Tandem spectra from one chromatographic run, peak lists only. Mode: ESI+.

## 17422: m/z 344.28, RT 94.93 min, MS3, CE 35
# peak_mz	Height
135.0442	4199
148.9351	755
155.1797	645
160.9854	960
175.1088	603
201.0519	580
207.9259	599
211.1721	724
222.1719	7148
227.2609	812
229.2348	619
241.2110	6860
259.1375	2172
314.3308	10000

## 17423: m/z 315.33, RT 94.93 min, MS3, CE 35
# peak_mz	Height
132.8812	2063
154.9954	792
168.3960	7852
186.9536	3799
188.2645	6543
202.1540	5220
211.2126	2382
212.4090	10000
229.3906	3718
230.1316	1909
297.2673	864

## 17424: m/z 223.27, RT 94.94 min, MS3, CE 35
# peak_mz	Height
85.8957	10000
112.0240	2423
112.9498	3813
118.2040	1813

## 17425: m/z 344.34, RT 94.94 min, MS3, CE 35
# peak_mz	Height
104.9586	8750
134.8767	2756
211.2290	4961
212.0950	10000
222.5387	1042
229.4672	5181
241.2495	4524

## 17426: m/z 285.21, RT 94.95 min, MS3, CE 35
# peak_mz	Height
135.0781	1146
161.0195	1552
173.1261	1753
174.9941	1036
177.0285	2822
187.1212	10000
201.1573	1056
209.2100	507
213.2308	1174
215.1360	626
225.1020	804
237.1816	795
257.2422	1626
267.2580	7930

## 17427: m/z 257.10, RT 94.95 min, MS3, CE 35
# peak_mz	Height
121.0155	326
135.0147	1197
157.1882	440
161.0489	10000
170.9173	539
173.3080	135
175.0507	3630
187.2494	841
193.0670	251
199.0732	417
201.2687	367
225.1819	593
227.0759	2622

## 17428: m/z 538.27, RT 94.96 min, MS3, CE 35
# peak_mz	Height
265.3925	921
331.1703	788
364.7119	1469
390.2439	1652
407.2999	1157
409.3410	1407
411.2408	2202
416.3143	2183
425.2040	8486
435.2032	1719
453.1911	10000
454.1747	1360
510.2454	3438
520.2178	2405

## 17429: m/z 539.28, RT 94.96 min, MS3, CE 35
# peak_mz	Height
251.3127	1102
276.0052	950
306.2438	941
363.4357	1062
408.2886	1968
412.3027	740
425.2726	1649
426.2484	5903
453.1906	1498
454.2211	10000
455.2211	932
456.2954	818
511.2780	2473
521.3883	1788

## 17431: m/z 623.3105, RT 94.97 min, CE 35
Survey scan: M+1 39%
# peak_mz	Height
227.1219	1401
260.1957	294
286.2492	291
312.1892	3926
364.2313	1125
390.2078	257
416.1853	299
425.2563	413
453.1437	1378
475.4402	298
501.4417	257
510.3181	2426
520.3871	331
538.3272	10000

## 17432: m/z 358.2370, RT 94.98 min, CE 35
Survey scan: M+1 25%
# peak_mz	Height
135.0306	2103
161.0504	1471
173.0490	1033
174.9476	2014
184.9558	401
187.0329	389
227.1556	359
236.1742	1030
237.2443	412
257.2297	2761
267.2266	1663
285.1767	10000
287.1743	1443
341.3484	718

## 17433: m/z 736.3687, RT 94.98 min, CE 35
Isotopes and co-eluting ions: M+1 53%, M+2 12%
# peak_mz	Height
227.1404	131
312.2134	871
538.2709	271
623.2465	10000

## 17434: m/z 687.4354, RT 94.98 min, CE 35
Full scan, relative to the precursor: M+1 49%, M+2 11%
# peak_mz	Height
328.1295	261
344.3083	10000
345.2759	9482
365.3513	263
407.3783	207
437.1808	201
447.4689	176
495.4946	350
547.3187	173
575.4962	247
576.2879	190
639.5849	285
652.0208	244
670.3737	519

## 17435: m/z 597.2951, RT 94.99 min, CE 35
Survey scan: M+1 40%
# peak_mz	Height
251.2524	560
364.1747	612
365.1378	110
427.2137	213
449.3060	466
484.3222	347
485.4492	135
512.2808	10000
513.2396	3252

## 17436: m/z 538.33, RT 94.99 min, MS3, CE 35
# peak_mz	Height
305.1694	1578
390.2400	1394
397.3390	1108
409.2285	938
411.4514	980
416.2474	2067
425.2006	6177
435.3190	1675
453.2599	10000
455.2807	1285
494.5770	773
496.1895	771
510.2719	6655
520.3403	2474

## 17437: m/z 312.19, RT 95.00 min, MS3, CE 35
# peak_mz	Height
111.9511	734
160.9801	145
164.0988	261
227.0395	10000

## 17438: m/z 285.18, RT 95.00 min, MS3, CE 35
# peak_mz	Height
130.9823	703
135.1385	771
160.9943	2407
173.1377	1259
175.0613	768
176.9911	3015
187.1319	10000
189.2049	602
211.0349	1044
225.2783	621
237.1531	1157
239.0999	714
257.2260	2891
267.2133	5029

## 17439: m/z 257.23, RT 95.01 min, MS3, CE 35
# peak_mz	Height
109.1749	600
131.0322	306
134.9978	1857
140.5973	342
145.4125	582
146.7267	277
158.8106	596
161.0677	10000
174.9519	4485
215.0457	395

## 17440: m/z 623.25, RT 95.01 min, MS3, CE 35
# peak_mz	Height
227.0549	512
260.1079	535
286.0714	585
312.2864	3994
336.6171	210
364.3300	1043
388.2335	309
449.2065	270
453.2510	1974
496.3748	454
510.3311	2698
520.2545	609
538.3528	10000
540.2137	207

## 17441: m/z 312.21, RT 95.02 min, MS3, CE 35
# peak_mz	Height
173.0188	504
227.0836	10000

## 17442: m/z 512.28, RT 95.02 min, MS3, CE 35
# peak_mz	Height
277.1905	374
310.1472	3015
336.3242	389
338.2379	370
362.2837	1672
364.3041	451
371.2178	829
383.3002	728
399.2099	6748
400.2753	353
409.1805	316
427.2335	10000
484.2542	3933
494.3140	370

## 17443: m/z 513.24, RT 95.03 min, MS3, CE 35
# peak_mz	Height
249.1587	632
278.3575	638
310.3009	700
311.1971	1917
352.1987	668
357.5377	663
362.8518	1719
383.6565	619
400.1025	6431
409.8768	914
427.2240	2761
428.2306	10000
485.2388	7212
495.3123	704

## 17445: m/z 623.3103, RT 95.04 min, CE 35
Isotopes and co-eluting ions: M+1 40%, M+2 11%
# peak_mz	Height
227.0506	1287
286.2271	361
312.1569	3772
364.2882	1071
390.0852	506
425.2988	828
453.1682	1630
475.3463	604
496.3751	308
501.4081	370
510.3558	2542
520.3033	286
538.3403	10000
565.2700	253

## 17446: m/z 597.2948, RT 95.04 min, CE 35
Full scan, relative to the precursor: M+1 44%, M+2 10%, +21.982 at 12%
# peak_mz	Height
251.2561	305
364.2041	571
365.1625	116
427.0548	224
449.2202	246
450.3508	142
484.3103	339
485.3331	123
512.2491	10000
513.2665	5933

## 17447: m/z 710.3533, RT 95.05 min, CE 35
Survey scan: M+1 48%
# peak_mz	Height
512.2312	1415
597.2159	10000
623.3558	410
664.4331	938
665.5278	287
675.3639	112
691.4529	110

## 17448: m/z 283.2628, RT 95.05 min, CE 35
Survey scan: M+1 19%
# peak_mz	Height
143.0313	118
156.9968	286
167.1142	195
171.0391	579
177.1292	168
181.0888	149
185.1063	584
195.0350	117
199.0649	1023
213.0820	756
227.1096	622
241.1556	153
247.1499	2118
265.2057	10000

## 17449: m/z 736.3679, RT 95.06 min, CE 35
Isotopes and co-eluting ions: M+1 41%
# peak_mz	Height
227.2180	105
312.1867	764
538.3257	300
622.7455	618
623.3777	10000

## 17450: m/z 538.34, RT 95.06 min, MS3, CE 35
# peak_mz	Height
279.2984	884
305.0994	934
331.1025	1620
364.2843	533
390.1848	916
407.2686	508
411.2864	583
416.2577	2083
425.2570	5464
435.2047	786
453.1900	10000
494.1549	492
510.3926	4221
520.3474	1743

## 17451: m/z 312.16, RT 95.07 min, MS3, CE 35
# peak_mz	Height
112.0436	1212
164.2709	183
227.0992	10000

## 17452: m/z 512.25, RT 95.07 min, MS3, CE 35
# peak_mz	Height
225.1755	320
239.1211	269
310.2206	3147
336.2651	500
362.2114	1533
364.2748	559
371.1596	793
381.3132	304
390.2098	333
399.1894	6001
409.2561	539
427.2120	10000
484.2579	4805
494.3107	316

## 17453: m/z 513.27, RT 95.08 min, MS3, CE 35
# peak_mz	Height
219.0296	302
310.1799	1126
311.2455	2178
352.2795	375
363.1600	789
372.1296	969
384.3303	1027
399.0743	1309
400.2644	5518
427.2268	2181
428.2352	10000
476.5831	340
485.2967	5596
495.5482	513

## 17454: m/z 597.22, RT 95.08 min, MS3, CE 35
# peak_mz	Height
227.0666	194
281.2086	178
336.2481	124
364.3723	728
427.1610	104
484.3169	420
494.4026	136
512.3060	10000
579.5239	323

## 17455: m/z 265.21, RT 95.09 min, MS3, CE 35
# peak_mz	Height
95.0330	179
123.0388	191
135.0036	398
137.0397	235
140.9723	172
149.1379	344
162.9658	621
165.0616	228
177.2238	436
191.1784	331
205.0719	225
223.0918	116
247.1744	10000

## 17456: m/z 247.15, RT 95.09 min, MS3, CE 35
# peak_mz	Height
92.7218	1163
95.0303	1360
97.0399	1248
106.9042	1995
120.8734	1023
122.9321	1305
135.1084	2722
145.8385	1235
149.2051	3909
151.0515	1164
163.1322	10000
177.2280	9521
191.0707	6816
205.0083	1716

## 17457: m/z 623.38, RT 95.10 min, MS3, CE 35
# peak_mz	Height
227.1711	754
260.1567	389
298.1250	406
312.3242	3103
364.3010	663
416.2981	590
425.2338	1102
453.1219	1705
475.3202	687
496.4012	515
510.4026	3169
537.7772	671
538.4202	10000
605.4906	335

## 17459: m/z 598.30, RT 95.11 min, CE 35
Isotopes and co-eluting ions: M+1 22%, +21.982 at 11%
# peak_mz	Height
251.2151	240
364.1912	555
365.3083	162
427.1962	236
449.2281	170
484.2642	203
512.2631	10000
513.2470	3811

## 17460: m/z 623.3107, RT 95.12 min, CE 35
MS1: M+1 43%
# peak_mz	Height
227.0981	685
279.1700	236
286.1583	504
312.1490	2705
364.2833	706
390.2599	320
416.2847	323
425.1868	518
453.2043	1182
475.3248	366
496.3481	226
510.3513	2191
520.2645	342
538.2864	10000

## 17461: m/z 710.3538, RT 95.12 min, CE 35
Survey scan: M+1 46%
# peak_mz	Height
512.3315	643
597.2059	10000
608.4056	100
664.0124	629
664.6556	186
665.5224	274
691.5813	227
692.4443	136

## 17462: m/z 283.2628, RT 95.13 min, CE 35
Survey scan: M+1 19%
# peak_mz	Height
143.0207	224
157.0295	221
167.0888	169
168.8927	130
171.0733	493
181.0922	156
185.0357	671
195.2297	129
199.1327	1031
213.1143	696
227.0327	641
241.1096	200
247.2199	2194
265.1773	10000

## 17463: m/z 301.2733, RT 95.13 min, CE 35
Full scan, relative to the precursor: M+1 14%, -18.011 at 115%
# peak_mz	Height
158.9875	113
179.0429	184
237.3016	133
241.2863	145
269.8820	575
273.2205	214
283.0993	10000

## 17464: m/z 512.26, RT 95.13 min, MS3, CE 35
# peak_mz	Height
239.1532	406
251.0418	362
277.0902	291
310.1749	2612
336.2740	426
338.3413	656
362.3756	1707
371.0994	486
381.2467	294
399.1818	6396
409.2735	353
427.1314	10000
484.2267	5117
494.1931	329

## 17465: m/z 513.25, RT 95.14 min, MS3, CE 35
# peak_mz	Height
279.7370	496
310.2276	1924
311.2112	1986
362.3035	416
363.1856	1578
371.4814	446
382.2628	795
384.1979	440
399.4597	2573
400.2999	5425
427.1554	2273
428.2405	10000
485.2593	7534
495.2505	862

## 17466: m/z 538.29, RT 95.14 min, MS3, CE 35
# peak_mz	Height
242.0907	869
277.2319	1013
364.2288	763
390.2419	2273
411.3248	674
416.4174	887
425.2870	6611
427.2787	825
435.2640	1068
453.1550	10000
455.1801	2174
494.3033	1146
510.3293	9043
520.4643	732

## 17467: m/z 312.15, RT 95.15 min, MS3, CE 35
# peak_mz	Height
111.9423	304
197.1290	224
227.1273	10000

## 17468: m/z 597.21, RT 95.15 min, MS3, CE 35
# peak_mz	Height
277.1556	165
364.2954	471
426.8550	315
484.3119	223
512.2966	10000

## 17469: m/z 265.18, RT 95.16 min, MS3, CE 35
# peak_mz	Height
94.9919	192
96.8743	205
108.9901	192
123.0339	237
135.0452	371
137.1340	234
148.9679	516
151.0486	332
163.0882	439
164.9308	275
177.0533	583
191.0526	293
195.2206	194
247.2153	10000

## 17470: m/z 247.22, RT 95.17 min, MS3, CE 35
# peak_mz	Height
95.0186	1266
106.9126	926
108.9073	1370
121.0325	5146
122.9712	2297
137.0948	1678
149.0419	10000
151.0986	1310
163.0577	7349
177.1562	9009
178.9414	565
191.0469	7876
205.0928	2556
219.1938	2561

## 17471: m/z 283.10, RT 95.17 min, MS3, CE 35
# peak_mz	Height
131.0641	2419
137.0036	7007
152.7314	570
157.1506	5396
167.0101	8135
172.7379	2222
185.3405	1191
195.3337	10000
198.7654	1527
247.3722	4470
255.2344	2502
265.2819	9209
267.3611	1892

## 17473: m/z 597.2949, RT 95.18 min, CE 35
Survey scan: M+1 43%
# peak_mz	Height
251.2506	276
336.1633	107
364.1470	543
427.1215	331
449.4223	102
484.3351	242
512.2252	10000

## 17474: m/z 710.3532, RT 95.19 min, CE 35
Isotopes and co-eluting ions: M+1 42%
# peak_mz	Height
512.3010	347
597.1999	10000
623.2830	182
664.3082	709
691.4887	103

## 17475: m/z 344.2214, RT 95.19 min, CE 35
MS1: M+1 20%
# peak_mz	Height
135.0139	4792
145.0277	693
149.0167	701
175.0476	836
177.0701	688
194.8453	728
211.1471	2192
222.1623	9907
229.1531	2263
241.1536	5547
259.1536	3511
295.2883	744
314.1773	10000
326.2245	1473

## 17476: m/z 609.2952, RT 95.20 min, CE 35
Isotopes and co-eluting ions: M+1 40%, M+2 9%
# peak_mz	Height
227.1485	682
237.1728	1401
298.2476	1361
312.2789	923
376.1515	1421
390.4034	757
425.1414	657
453.2562	2053
461.2612	2463
496.3442	468
510.4415	607
524.2375	10000
537.7866	544
538.3994	7080

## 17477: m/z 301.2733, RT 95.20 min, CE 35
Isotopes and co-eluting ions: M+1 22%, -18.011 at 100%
# peak_mz	Height
217.1617	355
227.2404	310
243.1103	111
255.0947	228
273.2695	127
283.0923	10000
283.7172	118

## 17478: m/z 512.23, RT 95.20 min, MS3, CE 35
# peak_mz	Height
239.1444	480
277.1744	284
310.1986	1986
336.3265	426
338.3098	391
362.2810	1530
364.2612	487
371.2931	629
390.3752	275
399.1689	4558
409.2490	507
427.1631	10000
484.3057	4421
494.2018	387

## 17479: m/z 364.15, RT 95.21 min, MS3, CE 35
# peak_mz	Height
250.0405	111
251.2221	244
279.2061	799
336.2010	10000
346.3827	262

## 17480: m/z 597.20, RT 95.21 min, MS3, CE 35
# peak_mz	Height
310.4395	116
312.2670	174
364.2468	389
390.1812	113
399.3954	114
427.4407	278
484.3281	235
512.2138	10000
512.8470	105

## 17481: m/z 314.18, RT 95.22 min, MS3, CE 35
# peak_mz	Height
132.9565	955
145.0410	2117
182.2756	371
211.1441	3296
229.2170	10000
275.8031	1410
277.3241	905
285.9413	2230

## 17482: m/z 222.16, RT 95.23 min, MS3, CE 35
# peak_mz	Height
68.7669	240
83.9471	421
86.0883	1364
111.9941	10000
154.1103	745

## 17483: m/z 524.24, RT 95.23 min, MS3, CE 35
# peak_mz	Height
189.9660	1041
255.2160	1110
303.2736	995
331.3697	959
333.1978	1180
350.2430	3186
371.3232	1935
397.2726	1383
402.2011	1488
425.2328	10000
427.1626	2158
453.2376	9443
496.3356	7666
506.1616	925

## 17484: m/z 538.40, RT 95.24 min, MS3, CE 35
# peak_mz	Height
191.0630	1217
255.0427	3081
259.2321	1703
336.3438	2368
363.1849	1779
364.2463	3909
369.3449	1553
393.2278	2126
399.5821	2712
416.1032	3687
425.2894	10000
453.0785	9312
510.4916	9102
520.3422	6592

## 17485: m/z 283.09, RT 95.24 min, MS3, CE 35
# peak_mz	Height
101.0296	1708
138.9954	1859
156.5456	1538
187.1221	1208
189.2792	3230
205.2169	1881
235.5446	988
247.0877	1393
255.1829	4419
265.1511	10000

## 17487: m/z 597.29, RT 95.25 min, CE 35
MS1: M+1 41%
# peak_mz	Height
251.2678	634
286.2766	140
336.3018	198
338.2493	277
364.1993	522
390.2404	200
399.1392	210
427.2537	562
475.4327	102
484.3467	526
512.2979	10000

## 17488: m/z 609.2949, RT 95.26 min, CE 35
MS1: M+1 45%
# peak_mz	Height
227.1301	741
237.2610	1376
298.2654	1519
312.2681	1204
350.2875	641
376.2190	1543
390.2927	1179
425.3333	706
453.1648	1860
461.3107	2546
496.5324	851
524.2858	10000
538.2781	9512
591.3797	569

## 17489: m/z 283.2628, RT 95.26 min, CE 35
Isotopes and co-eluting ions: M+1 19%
# peak_mz	Height
143.0029	204
153.0445	147
156.9502	298
167.1705	168
170.9710	473
177.1571	133
185.0538	788
195.1487	170
199.0815	704
213.1439	980
227.1013	625
241.2931	212
247.2527	2352
265.1647	10000

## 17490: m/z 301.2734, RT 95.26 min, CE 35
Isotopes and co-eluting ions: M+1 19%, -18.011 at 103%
# peak_mz	Height
150.1498	166
150.8869	212
177.9875	111
198.8388	200
200.8605	150
202.1247	483
217.2424	177
244.8918	294
247.2779	107
259.1231	555
265.2169	159
273.2766	698
283.1611	10000

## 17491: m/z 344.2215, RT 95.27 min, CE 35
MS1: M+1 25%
# peak_mz	Height
135.1042	4575
148.9893	1053
168.1543	1252
175.0684	1009
183.1277	746
209.0228	749
211.1346	2394
222.2105	10000
229.1315	2656
241.2140	7554
259.1224	3374
313.2357	858
314.3683	9785
326.2805	1211

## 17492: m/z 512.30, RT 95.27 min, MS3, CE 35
# peak_mz	Height
166.0715	377
310.2800	2161
336.1070	763
338.3208	1627
345.2842	475
351.1723	490
362.2742	967
364.2108	578
371.2868	636
399.2500	5161
409.2870	525
427.1887	10000
484.3387	5410
494.2514	561

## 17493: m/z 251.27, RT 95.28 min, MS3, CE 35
# peak_mz	Height
85.9259	361
140.1194	385
166.0377	10000
168.0535	1077
171.3486	225

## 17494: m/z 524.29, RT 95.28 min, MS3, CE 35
# peak_mz	Height
255.0497	2373
348.3640	1267
350.2090	4888
371.2346	1036
395.2551	887
397.3110	969
402.2831	1146
407.1600	1434
425.2259	7222
427.2424	2581
453.1985	10000
482.1920	1047
496.3265	7378
506.3321	1097

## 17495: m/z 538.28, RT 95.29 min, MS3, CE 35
# peak_mz	Height
225.4329	751
254.9833	1036
292.8085	816
352.2526	1298
362.2875	2041
364.3699	4519
377.2897	836
397.3437	2396
416.2443	1168
425.2216	5156
435.1746	1375
453.2629	10000
496.3109	1549
510.2355	5093

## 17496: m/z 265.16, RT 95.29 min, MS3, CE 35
# peak_mz	Height
95.1100	212
96.9839	253
108.9893	329
123.0749	209
135.1545	309
136.9041	307
138.9870	231
148.9847	339
151.1045	162
162.9987	579
165.1192	215
177.0898	435
191.1725	275
247.2363	10000

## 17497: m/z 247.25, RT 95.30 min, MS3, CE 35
# peak_mz	Height
81.0170	1761
107.0083	2974
109.0031	1555
121.1776	2003
135.1149	9624
136.8621	1335
149.0123	8408
151.4547	2556
163.1631	9038
165.2039	2042
177.2091	10000
191.1471	4675
205.2447	4092
219.0918	1281

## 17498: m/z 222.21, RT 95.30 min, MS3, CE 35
# peak_mz	Height
83.8600	535
86.0625	2949
95.2397	1710
111.9922	10000
128.0849	406
137.1132	1158

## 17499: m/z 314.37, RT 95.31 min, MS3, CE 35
# peak_mz	Height
145.2441	6426
168.9131	3145
183.8391	2231
211.1162	5605
229.2227	10000
285.8813	3384

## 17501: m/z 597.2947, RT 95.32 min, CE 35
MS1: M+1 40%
# peak_mz	Height
251.1739	1049
286.2735	339
312.2251	302
336.2230	126
338.2163	402
345.1469	120
362.3483	124
364.2393	367
390.2869	392
399.2062	412
427.1642	1052
484.3289	646
512.2175	10000

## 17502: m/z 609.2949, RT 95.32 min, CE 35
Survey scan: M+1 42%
# peak_mz	Height
227.0587	822
237.1644	2131
298.1952	1617
312.2996	1604
371.1316	390
376.2704	1549
390.2623	1562
425.2333	997
453.1910	2352
461.3620	3203
496.3802	925
510.2553	701
524.3030	10000
538.2515	9922

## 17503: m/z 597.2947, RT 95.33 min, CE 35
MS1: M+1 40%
# peak_mz	Height
251.1437	1182
252.2172	764
286.2441	232
313.1396	278
339.2959	329
391.3112	427
400.3357	320
427.1880	348
428.1505	821
429.2844	329
485.2703	837
512.3553	1809
513.2624	10000
514.2717	2211

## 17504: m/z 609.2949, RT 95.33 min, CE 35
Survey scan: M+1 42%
# peak_mz	Height
227.0333	1066
237.2495	2686
298.1495	1877
312.3524	1168
376.2692	2457
425.3956	1121
453.2181	2493
454.1397	1652
461.2808	4375
496.4655	1042
524.3324	9297
525.3004	5312
538.3560	10000
539.3573	3420

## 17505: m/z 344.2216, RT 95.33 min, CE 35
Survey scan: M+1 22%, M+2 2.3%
# peak_mz	Height
111.9233	748
135.0325	4072
146.9589	552
163.0183	1064
175.1226	727
201.0489	982
211.1199	1737
222.1984	7632
229.1604	2155
241.1166	8682
243.1997	579
259.1060	3284
314.3765	10000
326.2631	3801

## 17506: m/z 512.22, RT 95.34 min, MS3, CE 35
# peak_mz	Height
166.0268	415
279.1347	555
310.2722	1993
336.2676	393
338.2839	4561
362.3397	853
364.2878	448
381.3982	638
383.3801	366
399.2630	5142
409.2160	636
427.1734	10000
484.3698	4463
494.2263	918

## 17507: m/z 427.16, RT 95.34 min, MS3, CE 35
# peak_mz	Height
241.0473	829
251.0510	864
278.2298	692
293.1966	663
304.9742	928
323.2437	1028
341.4989	703
349.3312	609
355.3867	573
381.3208	2532
385.1768	1176
399.2312	10000
409.2326	4258
425.1496	857

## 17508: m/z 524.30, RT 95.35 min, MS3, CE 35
# peak_mz	Height
223.1139	1049
255.2146	978
350.1909	2993
363.3370	2062
374.1499	1121
376.3636	3611
395.1545	1478
397.2871	2369
402.1746	2229
407.1845	1791
425.1440	7456
427.4170	1498
453.1816	10000
496.3989	7891

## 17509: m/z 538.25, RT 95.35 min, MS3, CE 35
# peak_mz	Height
250.9730	693
260.8040	654
303.0984	864
362.2911	809
364.2231	4277
383.1449	1328
390.2924	882
397.3290	1660
402.5225	1450
407.4996	1052
425.1902	5034
453.1498	10000
510.2973	4675
520.2465	2441

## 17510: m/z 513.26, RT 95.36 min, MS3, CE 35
# peak_mz	Height
166.1750	792
191.9231	1097
306.3757	945
311.1392	809
337.1454	1260
338.2590	2327
339.3359	4207
372.1750	1085
399.1116	2145
400.3334	2986
427.2080	3259
428.2991	10000
471.3060	1173
485.3445	6953

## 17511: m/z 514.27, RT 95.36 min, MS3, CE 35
# peak_mz	Height
339.1100	1836
340.4243	3506
358.2643	1060
363.1633	2266
365.1711	1392
366.3091	1332
392.3745	1586
399.4295	2573
400.1629	3567
401.1255	10000
428.3258	1597
429.2750	5264
472.0181	1970
486.3741	5332

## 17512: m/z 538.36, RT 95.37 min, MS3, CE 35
# peak_mz	Height
229.1694	788
248.9673	798
364.1747	4597
388.1943	1042
395.2371	768
397.1760	1620
407.3671	898
425.3923	4341
427.1824	1076
453.1457	10000
494.5404	836
496.1054	892
510.3414	2874
520.4420	1250

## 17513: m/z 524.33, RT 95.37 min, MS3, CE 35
# peak_mz	Height
255.1274	680
285.1489	963
303.0461	1142
350.2145	3208
409.5306	797
425.2631	4277
426.3864	1277
427.2242	685
435.4006	1252
453.2352	10000
479.3454	782
480.7274	1074
496.2540	3855
506.0656	870

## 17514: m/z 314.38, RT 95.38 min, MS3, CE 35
# peak_mz	Height
144.8995	2654
154.3634	1085
201.3664	2390
211.1438	2319
229.1956	10000

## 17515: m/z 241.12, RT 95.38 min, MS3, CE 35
# peak_mz	Height
131.1480	1292
135.1818	302
140.9691	1677
143.0594	1887
173.1089	2725
184.8263	2634
199.2694	3459
209.1290	419
211.1214	10000
213.1691	1881

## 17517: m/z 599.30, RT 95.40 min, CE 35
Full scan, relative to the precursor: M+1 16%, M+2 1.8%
# peak_mz	Height
251.1504	1006
252.1992	953
313.3198	323
339.2231	273
391.2214	577
400.2902	328
427.2158	434
428.2481	1053
484.5824	292
485.3241	1025
486.3906	295
512.2592	1161
513.2783	10000
514.2746	2029

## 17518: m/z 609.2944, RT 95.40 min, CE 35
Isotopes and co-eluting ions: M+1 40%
# peak_mz	Height
237.0668	2101
298.1542	1827
312.2552	981
376.1618	1272
390.1683	1367
453.1866	2374
454.1860	1127
461.3717	3218
462.2499	1165
496.3954	1533
524.2531	10000
525.2698	5146
538.2616	9614
539.3267	5820

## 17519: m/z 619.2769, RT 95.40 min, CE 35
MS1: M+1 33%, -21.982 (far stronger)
# peak_mz	Height
299.2433	770
308.2177	9224
309.3072	249
334.1675	10000
335.2019	521
346.1722	575
443.3795	168
445.5140	317
471.3432	154
482.2117	181
506.2026	267
534.3881	756
601.6258	200
614.0344	174

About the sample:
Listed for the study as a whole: food metagenome, blank sample
Mass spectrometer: LTQ-FT (Thermo Fisher Scientific)
Run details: organism: food metagenome; food: Pork sausage Vienna
Dataset: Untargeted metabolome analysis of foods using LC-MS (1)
